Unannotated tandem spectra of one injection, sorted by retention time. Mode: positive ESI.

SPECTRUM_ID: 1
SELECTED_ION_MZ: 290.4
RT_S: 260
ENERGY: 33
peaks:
228.3, 100.0
229.3, 14.5
272.3, 10.4
273.3, 1.9
102.0, 1.1
END

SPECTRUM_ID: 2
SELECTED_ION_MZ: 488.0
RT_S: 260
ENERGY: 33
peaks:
223.0, 100.0
149.0, 43.2
167.0, 5.2
434.7, 5.2
470.9, 3.7
470.1, 2.0
204.8, 1.7
453.4, 1.6
END

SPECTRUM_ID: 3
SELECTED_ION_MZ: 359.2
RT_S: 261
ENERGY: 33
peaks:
313.2, 100.0
317.2, 26.9
312.3, 15.0
314.1, 10.3
316.2, 7.3
318.3, 3.3
END

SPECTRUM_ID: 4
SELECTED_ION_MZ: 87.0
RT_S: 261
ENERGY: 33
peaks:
86.9, 100.0
68.9, 0.5
END

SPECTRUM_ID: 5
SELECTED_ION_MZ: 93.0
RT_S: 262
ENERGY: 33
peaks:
93.0, 100.0
60.9, 2.1
74.0, 0.8
END

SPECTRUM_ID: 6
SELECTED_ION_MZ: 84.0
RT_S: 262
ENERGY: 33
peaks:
83.9, 100.0
83.0, 5.6
END

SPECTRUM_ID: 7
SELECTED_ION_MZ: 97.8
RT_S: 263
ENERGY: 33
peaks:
97.9, 100.0
68.8, 1.8
55.1, 1.3
END

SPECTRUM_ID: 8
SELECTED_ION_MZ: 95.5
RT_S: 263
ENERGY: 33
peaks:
95.9, 100.0
94.9, 56.4
END

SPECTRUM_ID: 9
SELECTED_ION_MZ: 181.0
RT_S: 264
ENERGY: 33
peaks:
134.0, 100.0
163.0, 80.5
133.1, 75.1
134.9, 54.2
145.0, 7.6
149.0, 6.4
132.1, 6.3
95.0, 5.6
106.8, 5.6
164.1, 4.7
END

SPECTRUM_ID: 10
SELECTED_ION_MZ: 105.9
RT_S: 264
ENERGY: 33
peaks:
105.9, 100.0
88.0, 3.3
88.9, 1.8
59.9, 1.5
86.8, 1.0
76.9, 0.8
72.9, 0.5
END

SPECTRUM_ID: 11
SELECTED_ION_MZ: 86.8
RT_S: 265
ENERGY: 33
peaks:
86.9, 100.0
85.9, 97.5
END

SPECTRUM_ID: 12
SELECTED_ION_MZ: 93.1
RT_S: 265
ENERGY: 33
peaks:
92.9, 100.0
60.9, 3.6
END

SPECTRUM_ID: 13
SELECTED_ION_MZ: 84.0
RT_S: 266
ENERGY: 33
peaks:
83.9, 100.0
83.0, 7.9
END

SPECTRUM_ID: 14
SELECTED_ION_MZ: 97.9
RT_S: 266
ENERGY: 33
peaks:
97.9, 100.0
68.8, 2.5
END

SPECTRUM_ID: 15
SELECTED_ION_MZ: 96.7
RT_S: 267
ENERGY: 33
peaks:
95.9, 100.0
97.0, 57.9
END

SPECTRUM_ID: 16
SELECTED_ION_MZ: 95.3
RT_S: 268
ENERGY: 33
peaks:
93.9, 100.0
94.9, 90.0
END

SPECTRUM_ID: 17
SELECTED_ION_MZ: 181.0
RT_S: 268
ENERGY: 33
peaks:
134.0, 100.0
133.0, 64.3
163.0, 27.6
135.1, 21.2
162.1, 6.8
148.8, 5.6
132.0, 4.5
164.0, 2.6
160.9, 2.6
148.1, 1.3
END

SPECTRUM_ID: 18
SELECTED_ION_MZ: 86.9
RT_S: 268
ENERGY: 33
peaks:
86.9, 100.0
69.9, 0.6
END

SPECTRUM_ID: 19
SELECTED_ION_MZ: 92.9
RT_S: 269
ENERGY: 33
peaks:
92.9, 100.0
91.9, 73.4
END

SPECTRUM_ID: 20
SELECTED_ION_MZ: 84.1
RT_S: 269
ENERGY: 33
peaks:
83.9, 100.0
83.1, 5.2
END

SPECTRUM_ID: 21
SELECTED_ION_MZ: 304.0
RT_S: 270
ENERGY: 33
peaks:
286.8, 100.0
199.1, 19.1
285.4, 8.6
111.0, 1.5
271.0, 1.2
267.3, 1.2
272.0, 1.1
273.1, 1.1
END

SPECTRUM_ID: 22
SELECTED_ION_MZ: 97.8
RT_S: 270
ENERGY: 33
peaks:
97.8, 100.0
69.0, 2.9
94.8, 2.3
55.0, 1.1
END

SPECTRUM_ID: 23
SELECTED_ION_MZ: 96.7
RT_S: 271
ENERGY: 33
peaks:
96.8, 100.0
81.0, 0.1
END

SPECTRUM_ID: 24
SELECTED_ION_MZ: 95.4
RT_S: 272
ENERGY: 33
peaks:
95.9, 100.0
95.0, 65.0
END

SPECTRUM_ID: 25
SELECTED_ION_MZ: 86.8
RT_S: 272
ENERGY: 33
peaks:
86.9, 100.0
68.9, 0.5
END

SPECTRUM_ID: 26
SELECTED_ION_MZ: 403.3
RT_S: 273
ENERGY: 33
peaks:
385.3, 100.0
234.0, 76.6
357.3, 65.9
359.3, 31.6
386.4, 21.7
190.1, 20.4
313.3, 20.0
384.4, 18.5
358.3, 16.9
356.5, 12.1
END

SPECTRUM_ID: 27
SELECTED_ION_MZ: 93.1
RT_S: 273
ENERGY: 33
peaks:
92.9, 100.0
59.0, 0.6
END

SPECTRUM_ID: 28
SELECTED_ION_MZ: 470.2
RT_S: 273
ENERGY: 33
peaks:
453.3, 100.0
END

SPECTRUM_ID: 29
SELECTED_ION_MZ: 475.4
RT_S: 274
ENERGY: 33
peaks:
457.3, 100.0
431.3, 70.5
347.2, 67.9
456.4, 38.9
429.4, 30.7
405.5, 21.5
432.5, 19.7
465.7, 19.0
458.4, 17.6
426.2, 16.9
END

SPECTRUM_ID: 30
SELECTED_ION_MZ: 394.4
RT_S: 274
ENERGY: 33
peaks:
377.1, 100.0
209.1, 81.7
191.2, 10.4
END

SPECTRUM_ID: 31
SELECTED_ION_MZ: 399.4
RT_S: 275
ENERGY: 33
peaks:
381.4, 100.0
353.1, 73.1
309.3, 73.0
340.3, 66.8
339.6, 64.3
307.2, 60.2
363.5, 60.0
338.1, 51.6
343.1, 51.6
354.5, 46.6
END

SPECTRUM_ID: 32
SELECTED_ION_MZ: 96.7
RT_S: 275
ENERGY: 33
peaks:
95.9, 100.0
97.0, 51.8
END

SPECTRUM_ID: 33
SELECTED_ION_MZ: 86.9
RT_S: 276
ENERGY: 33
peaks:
86.9, 100.0
69.0, 0.9
END

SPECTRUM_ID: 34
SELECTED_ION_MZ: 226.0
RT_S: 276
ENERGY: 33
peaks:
209.0, 100.0
END

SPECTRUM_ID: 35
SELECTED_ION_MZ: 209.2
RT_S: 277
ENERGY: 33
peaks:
134.1, 100.0
135.1, 51.1
133.1, 20.4
136.0, 6.3
END

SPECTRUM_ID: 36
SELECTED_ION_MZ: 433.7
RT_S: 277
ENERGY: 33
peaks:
397.3, 100.0
415.4, 94.8
400.7, 49.0
416.4, 47.7
398.4, 35.3
404.0, 28.2
414.2, 27.4
306.5, 27.2
379.3, 27.0
388.5, 26.8
END

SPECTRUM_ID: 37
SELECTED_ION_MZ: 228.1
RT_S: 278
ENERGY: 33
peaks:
210.0, 100.0
211.2, 4.4
209.0, 2.9
END

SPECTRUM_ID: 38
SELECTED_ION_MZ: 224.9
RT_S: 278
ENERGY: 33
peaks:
208.2, 100.0
207.1, 35.7
197.1, 13.7
179.1, 13.2
164.9, 13.1
178.3, 9.0
151.0, 7.6
206.2, 7.3
193.1, 6.8
196.1, 6.0
END

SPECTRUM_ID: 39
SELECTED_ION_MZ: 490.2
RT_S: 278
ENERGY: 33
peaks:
473.3, 100.0
END

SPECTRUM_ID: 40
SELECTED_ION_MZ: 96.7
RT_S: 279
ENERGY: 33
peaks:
95.9, 100.0
97.0, 57.7
END

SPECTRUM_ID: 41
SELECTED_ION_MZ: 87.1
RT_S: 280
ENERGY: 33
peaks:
86.9, 100.0
69.0, 0.7
END

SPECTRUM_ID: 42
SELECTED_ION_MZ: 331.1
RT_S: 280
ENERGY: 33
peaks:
313.3, 100.0
314.3, 50.1
312.3, 48.8
298.1, 18.0
299.2, 14.1
122.1, 13.8
284.3, 12.4
295.1, 9.5
257.2, 8.0
288.1, 7.1
END

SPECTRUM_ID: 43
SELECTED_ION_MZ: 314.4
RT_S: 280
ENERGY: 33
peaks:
192.1, 100.0
135.0, 57.7
193.1, 45.7
134.1, 40.9
133.1, 7.1
191.3, 6.3
194.2, 5.6
282.2, 4.6
254.4, 1.8
296.3, 1.6
END

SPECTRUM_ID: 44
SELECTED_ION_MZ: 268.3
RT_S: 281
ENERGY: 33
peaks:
251.3, 100.0
252.1, 75.4
250.2, 59.3
249.3, 57.7
253.2, 56.0
265.3, 47.2
264.2, 36.5
240.3, 26.3
241.3, 22.1
248.3, 22.1
END

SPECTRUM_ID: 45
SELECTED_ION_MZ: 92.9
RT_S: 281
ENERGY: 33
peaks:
92.9, 100.0
60.9, 1.5
60.0, 0.7
74.0, 0.5
END

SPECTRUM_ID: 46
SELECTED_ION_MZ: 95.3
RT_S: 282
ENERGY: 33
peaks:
83.0, 100.0
END

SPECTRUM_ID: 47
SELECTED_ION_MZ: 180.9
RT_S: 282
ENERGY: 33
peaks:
133.9, 100.0
133.0, 69.8
163.0, 37.2
135.0, 18.7
132.1, 5.1
161.9, 4.9
148.9, 3.7
160.9, 2.9
151.8, 1.5
163.9, 1.5
END

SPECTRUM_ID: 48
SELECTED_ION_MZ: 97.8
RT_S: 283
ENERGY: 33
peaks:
97.9, 100.0
69.0, 2.7
54.8, 2.4
95.1, 1.2
END

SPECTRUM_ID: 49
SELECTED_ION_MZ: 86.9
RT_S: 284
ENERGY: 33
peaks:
86.8, 100.0
69.0, 0.3
69.9, 0.2
END

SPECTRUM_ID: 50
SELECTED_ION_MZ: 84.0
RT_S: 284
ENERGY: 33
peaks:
83.8, 100.0
54.9, 0.1
56.0, 0.1
END

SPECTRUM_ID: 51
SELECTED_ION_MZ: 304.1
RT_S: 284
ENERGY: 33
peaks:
287.1, 100.0
286.4, 23.0
199.1, 21.3
112.9, 11.8
285.3, 5.4
271.2, 2.0
111.1, 1.8
273.1, 1.0
267.4, 1.0
END

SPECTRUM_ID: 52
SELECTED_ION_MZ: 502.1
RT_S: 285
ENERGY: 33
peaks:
287.3, 100.0
269.3, 33.6
305.2, 20.3
466.6, 11.9
449.5, 11.0
484.3, 7.9
469.4, 6.3
485.5, 5.4
457.3, 4.9
221.2, 4.9
END

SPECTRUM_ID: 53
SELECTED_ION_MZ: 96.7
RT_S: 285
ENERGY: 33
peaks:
95.9, 100.0
96.8, 52.6
END

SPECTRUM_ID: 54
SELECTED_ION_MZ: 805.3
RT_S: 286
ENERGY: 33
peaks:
643.2, 100.0
773.5, 96.5
611.3, 77.5
772.7, 11.6
490.3, 3.1
771.5, 2.7
325.3, 1.9
487.2, 1.7
745.6, 1.5
519.2, 1.2
END

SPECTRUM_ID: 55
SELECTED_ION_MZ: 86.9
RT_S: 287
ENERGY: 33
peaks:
86.8, 100.0
69.0, 0.7
END

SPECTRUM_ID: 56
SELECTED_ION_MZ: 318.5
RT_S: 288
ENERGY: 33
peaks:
256.2, 100.0
257.3, 17.2
300.4, 10.9
301.3, 2.3
END

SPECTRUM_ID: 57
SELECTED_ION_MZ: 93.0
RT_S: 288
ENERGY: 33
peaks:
92.9, 100.0
60.9, 5.7
74.0, 1.8
75.7, 1.7
74.8, 1.1
57.0, 0.5
END

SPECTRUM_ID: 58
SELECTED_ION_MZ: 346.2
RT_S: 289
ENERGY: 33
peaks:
213.0, 100.0
293.1, 61.8
275.2, 51.2
311.2, 31.0
195.1, 12.8
173.0, 10.1
310.5, 6.5
155.1, 3.3
235.2, 2.9
257.2, 2.8
END

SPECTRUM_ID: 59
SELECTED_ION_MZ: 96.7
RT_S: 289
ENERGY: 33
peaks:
96.9, 100.0
68.9, 0.9
END

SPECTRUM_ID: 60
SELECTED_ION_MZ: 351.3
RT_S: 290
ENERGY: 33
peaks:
333.3, 100.0
281.3, 66.3
235.1, 42.9
334.3, 21.1
253.2, 15.1
236.2, 10.7
315.3, 8.0
282.3, 6.6
264.4, 2.4
319.3, 1.7
END

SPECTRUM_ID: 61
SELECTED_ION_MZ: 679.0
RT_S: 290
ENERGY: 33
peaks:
351.3, 100.0
661.6, 19.8
333.4, 12.3
515.7, 7.9
563.3, 7.2
514.2, 6.3
315.4, 5.6
516.6, 4.8
332.8, 4.4
517.5, 4.1
END

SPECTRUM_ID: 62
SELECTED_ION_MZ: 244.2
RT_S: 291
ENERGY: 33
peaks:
226.2, 100.0
END

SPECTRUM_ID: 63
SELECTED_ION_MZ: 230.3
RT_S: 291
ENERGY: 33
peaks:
212.2, 100.0
213.2, 20.4
211.2, 2.7
194.2, 2.6
70.9, 2.1
84.9, 1.6
176.0, 1.2
185.0, 1.1
END

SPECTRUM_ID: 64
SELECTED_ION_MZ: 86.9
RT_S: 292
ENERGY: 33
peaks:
86.9, 100.0
69.9, 0.5
END

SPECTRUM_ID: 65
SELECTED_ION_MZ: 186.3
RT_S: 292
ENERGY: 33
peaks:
70.9, 100.0
56.9, 71.9
85.0, 65.3
169.1, 12.0
98.9, 10.6
167.1, 9.0
110.1, 5.2
168.0, 5.2
112.9, 4.0
153.1, 2.9
END

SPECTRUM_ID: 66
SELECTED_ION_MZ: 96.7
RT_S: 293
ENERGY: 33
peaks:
95.9, 100.0
97.0, 47.1
END

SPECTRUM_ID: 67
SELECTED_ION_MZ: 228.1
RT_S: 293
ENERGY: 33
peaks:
193.2, 100.0
211.1, 77.5
175.1, 53.5
210.2, 31.3
151.0, 4.1
109.1, 3.8
95.0, 3.5
159.0, 3.3
97.0, 3.0
147.1, 2.6
END

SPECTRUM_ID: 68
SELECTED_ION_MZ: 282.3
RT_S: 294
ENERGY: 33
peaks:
250.1, 100.0
251.2, 13.6
207.1, 1.0
END

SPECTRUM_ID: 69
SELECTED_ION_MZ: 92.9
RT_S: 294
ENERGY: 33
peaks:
92.8, 100.0
60.9, 1.4
72.1, 0.9
END

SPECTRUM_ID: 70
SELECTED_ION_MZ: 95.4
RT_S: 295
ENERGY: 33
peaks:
95.9, 100.0
94.9, 44.6
END

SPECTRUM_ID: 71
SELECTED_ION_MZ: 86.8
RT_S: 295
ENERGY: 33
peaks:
86.8, 100.0
69.9, 0.4
69.0, 0.4
END

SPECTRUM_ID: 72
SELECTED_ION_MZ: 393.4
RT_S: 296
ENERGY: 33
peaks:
361.4, 100.0
362.4, 20.4
END

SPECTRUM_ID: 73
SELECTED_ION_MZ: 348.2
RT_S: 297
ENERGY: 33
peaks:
212.9, 100.0
295.2, 20.4
195.0, 15.2
313.0, 13.9
173.0, 8.0
155.1, 2.6
277.4, 1.3
311.9, 1.1
END

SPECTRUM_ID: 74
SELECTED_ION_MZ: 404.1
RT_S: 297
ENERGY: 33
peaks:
387.2, 100.0
369.3, 1.9
281.0, 1.6
END

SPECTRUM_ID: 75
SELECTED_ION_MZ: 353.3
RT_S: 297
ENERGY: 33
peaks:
335.4, 100.0
235.1, 42.6
325.3, 37.6
336.4, 18.6
326.2, 14.3
253.2, 12.9
236.1, 6.9
324.5, 6.3
317.4, 6.0
262.4, 1.9
END

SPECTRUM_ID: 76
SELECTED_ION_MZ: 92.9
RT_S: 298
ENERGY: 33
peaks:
92.9, 100.0
60.9, 3.5
91.0, 2.8
63.9, 1.1
74.1, 0.6
END

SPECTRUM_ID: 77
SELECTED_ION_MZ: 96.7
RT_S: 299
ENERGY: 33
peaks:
95.8, 100.0
96.9, 35.2
END

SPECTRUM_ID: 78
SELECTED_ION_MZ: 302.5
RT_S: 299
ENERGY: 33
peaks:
284.4, 100.0
285.3, 23.6
106.1, 8.6
258.4, 5.3
102.1, 4.8
87.8, 2.9
240.3, 1.1
END

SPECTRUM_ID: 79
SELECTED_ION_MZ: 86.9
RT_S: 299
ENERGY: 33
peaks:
86.9, 100.0
85.9, 76.7
END

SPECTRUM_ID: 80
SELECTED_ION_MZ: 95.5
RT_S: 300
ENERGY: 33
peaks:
95.8, 100.0
82.9, 0.2
END

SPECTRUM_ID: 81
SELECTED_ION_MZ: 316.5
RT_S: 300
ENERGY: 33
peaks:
298.4, 100.0
106.0, 77.4
280.4, 36.7
299.4, 14.5
281.4, 8.3
107.0, 4.9
251.4, 3.5
263.2, 3.2
256.5, 2.5
245.3, 2.5
END

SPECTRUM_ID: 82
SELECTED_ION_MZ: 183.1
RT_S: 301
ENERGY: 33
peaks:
104.9, 100.0
135.1, 26.4
134.0, 17.3
165.0, 11.9
135.9, 7.2
149.9, 6.8
106.0, 5.6
164.2, 4.2
151.0, 2.9
137.0, 2.9
END

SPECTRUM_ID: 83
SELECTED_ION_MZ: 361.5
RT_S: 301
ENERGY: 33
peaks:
219.1, 100.0
343.3, 77.4
298.4, 48.3
344.3, 17.1
220.1, 11.7
342.5, 10.7
299.4, 8.8
315.0, 4.5
325.3, 3.1
301.4, 1.6
END

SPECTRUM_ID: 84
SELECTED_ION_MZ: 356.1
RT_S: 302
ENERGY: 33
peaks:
197.1, 100.0
338.1, 53.6
303.2, 23.5
321.4, 18.6
337.5, 14.2
195.1, 14.2
336.6, 10.7
161.1, 6.8
255.2, 5.7
339.2, 3.3
END

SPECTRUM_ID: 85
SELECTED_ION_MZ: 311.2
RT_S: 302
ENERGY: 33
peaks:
293.2, 100.0
255.1, 48.9
237.1, 30.1
END

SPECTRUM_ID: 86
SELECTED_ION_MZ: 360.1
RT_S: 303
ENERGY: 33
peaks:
219.1, 100.0
343.3, 80.4
275.3, 73.0
227.1, 68.1
307.3, 65.6
153.1, 51.5
325.1, 48.3
293.2, 44.3
172.9, 16.1
341.4, 15.4
END

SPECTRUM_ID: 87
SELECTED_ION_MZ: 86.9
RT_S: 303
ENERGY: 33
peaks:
87.0, 100.0
85.9, 54.9
END

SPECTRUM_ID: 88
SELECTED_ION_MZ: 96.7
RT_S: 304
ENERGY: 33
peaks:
95.9, 100.0
97.0, 31.0
END

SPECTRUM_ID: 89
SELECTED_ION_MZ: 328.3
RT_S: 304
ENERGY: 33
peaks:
293.1, 100.0
275.3, 86.1
257.2, 5.9
310.2, 3.2
239.2, 1.4
199.1, 1.1
END

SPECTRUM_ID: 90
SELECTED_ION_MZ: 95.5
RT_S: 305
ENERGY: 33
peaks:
95.9, 100.0
94.9, 26.7
END

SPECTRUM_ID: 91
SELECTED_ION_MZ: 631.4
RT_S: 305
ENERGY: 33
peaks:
469.3, 100.0
470.3, 20.8
381.4, 4.3
382.4, 1.0
END

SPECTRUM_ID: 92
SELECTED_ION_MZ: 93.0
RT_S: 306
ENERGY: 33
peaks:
92.9, 100.0
60.8, 12.7
END

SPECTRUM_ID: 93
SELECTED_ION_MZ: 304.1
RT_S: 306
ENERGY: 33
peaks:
286.7, 100.0
285.2, 90.1
199.0, 16.7
267.3, 16.3
257.3, 14.7
243.2, 10.8
227.0, 10.0
245.3, 7.2
229.1, 7.2
205.1, 7.2
END

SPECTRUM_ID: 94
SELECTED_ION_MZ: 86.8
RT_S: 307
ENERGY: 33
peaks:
87.0, 100.0
85.9, 45.4
END

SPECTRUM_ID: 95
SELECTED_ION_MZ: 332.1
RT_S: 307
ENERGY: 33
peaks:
314.9, 100.0
149.0, 14.2
314.3, 13.0
END

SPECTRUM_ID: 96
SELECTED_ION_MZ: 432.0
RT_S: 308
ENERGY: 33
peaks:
415.2, 100.0
295.1, 2.3
397.4, 1.5
END

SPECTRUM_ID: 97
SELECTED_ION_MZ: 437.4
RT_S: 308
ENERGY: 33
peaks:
303.3, 100.0
419.1, 27.1
304.3, 9.2
407.4, 8.6
209.2, 7.2
420.2, 5.9
377.1, 5.3
408.3, 4.1
243.1, 3.3
210.0, 1.6
END

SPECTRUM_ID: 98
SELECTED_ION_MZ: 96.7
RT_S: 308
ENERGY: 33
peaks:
95.9, 100.0
96.9, 32.8
END

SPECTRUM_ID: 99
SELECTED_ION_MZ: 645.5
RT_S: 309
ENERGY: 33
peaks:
483.4, 100.0
484.3, 22.4
395.2, 3.5
381.3, 2.6
543.3, 1.8
396.3, 1.0
END

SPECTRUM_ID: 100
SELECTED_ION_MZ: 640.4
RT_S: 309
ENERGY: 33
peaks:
443.0, 100.0
442.3, 15.9
354.8, 12.1
340.9, 9.7
253.2, 8.4
478.2, 4.0
239.2, 2.6
605.0, 1.0
END

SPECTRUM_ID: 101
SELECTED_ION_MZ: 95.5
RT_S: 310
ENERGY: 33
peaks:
95.9, 100.0
94.8, 20.5
END

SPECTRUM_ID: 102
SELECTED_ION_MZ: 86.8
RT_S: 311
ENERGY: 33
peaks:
86.9, 100.0
86.0, 26.6
END

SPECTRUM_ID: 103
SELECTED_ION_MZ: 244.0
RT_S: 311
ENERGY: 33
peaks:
191.0, 100.0
225.9, 26.2
153.0, 14.0
208.2, 8.9
209.3, 7.1
225.2, 5.5
207.5, 4.7
227.0, 4.6
151.2, 3.6
95.1, 1.3
END

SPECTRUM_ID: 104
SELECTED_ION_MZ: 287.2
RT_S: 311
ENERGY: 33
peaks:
269.2, 100.0
213.2, 10.7
229.1, 9.6
268.2, 6.1
199.1, 5.5
231.1, 5.2
187.2, 4.4
270.3, 4.2
227.4, 4.2
145.0, 4.2
END

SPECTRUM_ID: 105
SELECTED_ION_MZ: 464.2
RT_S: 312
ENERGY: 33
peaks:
429.0, 100.0
341.0, 24.5
239.0, 4.0
446.1, 3.7
340.3, 3.5
253.3, 2.9
168.9, 2.5
326.9, 2.4
384.5, 2.3
427.7, 2.2
END

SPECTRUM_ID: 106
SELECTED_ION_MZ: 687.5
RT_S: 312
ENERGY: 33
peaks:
483.3, 100.0
484.3, 21.3
381.3, 6.3
395.4, 3.2
227.1, 1.9
585.5, 1.8
382.3, 1.2
END

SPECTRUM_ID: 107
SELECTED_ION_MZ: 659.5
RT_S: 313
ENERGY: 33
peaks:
497.4, 100.0
498.4, 22.4
395.3, 5.8
557.4, 2.8
396.4, 1.3
END

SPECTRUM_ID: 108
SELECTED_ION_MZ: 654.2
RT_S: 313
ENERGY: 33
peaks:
457.1, 100.0
354.9, 20.4
253.0, 10.3
456.2, 10.2
492.1, 3.4
END

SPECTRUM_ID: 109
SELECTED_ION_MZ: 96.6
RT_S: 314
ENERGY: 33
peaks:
95.9, 100.0
97.0, 25.4
END

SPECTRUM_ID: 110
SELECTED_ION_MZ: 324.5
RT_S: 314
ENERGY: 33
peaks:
306.4, 100.0
305.4, 33.5
99.8, 30.1
288.3, 20.9
287.3, 20.3
307.5, 19.7
221.1, 10.2
280.4, 10.1
113.1, 8.2
244.3, 7.7
END

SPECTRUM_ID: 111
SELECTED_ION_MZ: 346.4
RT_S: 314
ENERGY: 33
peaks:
328.4, 100.0
327.4, 55.9
297.3, 51.1
289.2, 28.4
346.1, 28.2
329.4, 23.9
123.1, 21.5
121.3, 19.6
254.9, 18.5
299.6, 16.0
END

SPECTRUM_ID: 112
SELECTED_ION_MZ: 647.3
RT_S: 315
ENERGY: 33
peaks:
324.4, 100.0
323.4, 43.7
325.4, 3.7
306.4, 2.9
322.2, 2.5
305.5, 1.9
END

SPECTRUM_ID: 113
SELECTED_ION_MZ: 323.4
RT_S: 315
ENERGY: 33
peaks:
306.5, 100.0
305.4, 47.3
99.9, 23.5
287.3, 20.5
288.4, 16.4
304.4, 15.6
286.2, 10.3
280.2, 9.5
221.2, 9.3
244.4, 7.2
END

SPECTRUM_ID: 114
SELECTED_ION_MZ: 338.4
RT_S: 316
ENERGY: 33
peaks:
321.4, 100.0
303.3, 71.6
322.4, 14.1
304.4, 9.7
282.4, 6.8
240.3, 6.4
254.5, 6.3
268.3, 6.2
226.3, 5.7
149.0, 5.6
END

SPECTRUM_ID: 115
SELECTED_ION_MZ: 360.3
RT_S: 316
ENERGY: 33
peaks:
342.8, 100.0
163.0, 12.3
341.3, 4.9
327.2, 1.7
297.3, 1.7
333.5, 1.2
END

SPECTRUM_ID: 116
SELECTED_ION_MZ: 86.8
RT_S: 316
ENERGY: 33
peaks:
86.8, 100.0
69.0, 0.2
69.9, 0.1
59.0, 0.1
END

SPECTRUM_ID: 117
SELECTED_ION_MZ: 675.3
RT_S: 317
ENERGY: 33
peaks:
338.4, 100.0
512.4, 11.5
321.4, 6.9
303.4, 4.6
511.3, 3.2
513.4, 2.9
END

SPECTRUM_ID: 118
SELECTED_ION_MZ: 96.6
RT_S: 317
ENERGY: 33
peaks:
95.9, 100.0
96.9, 24.3
END

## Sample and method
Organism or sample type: Nicotiana tabacum
Method: LC-MS positive ion mode, Thermo LTQ
Material: leaf
Strain: White Burley
Project: M-CMV infected Nicotiana tabacum
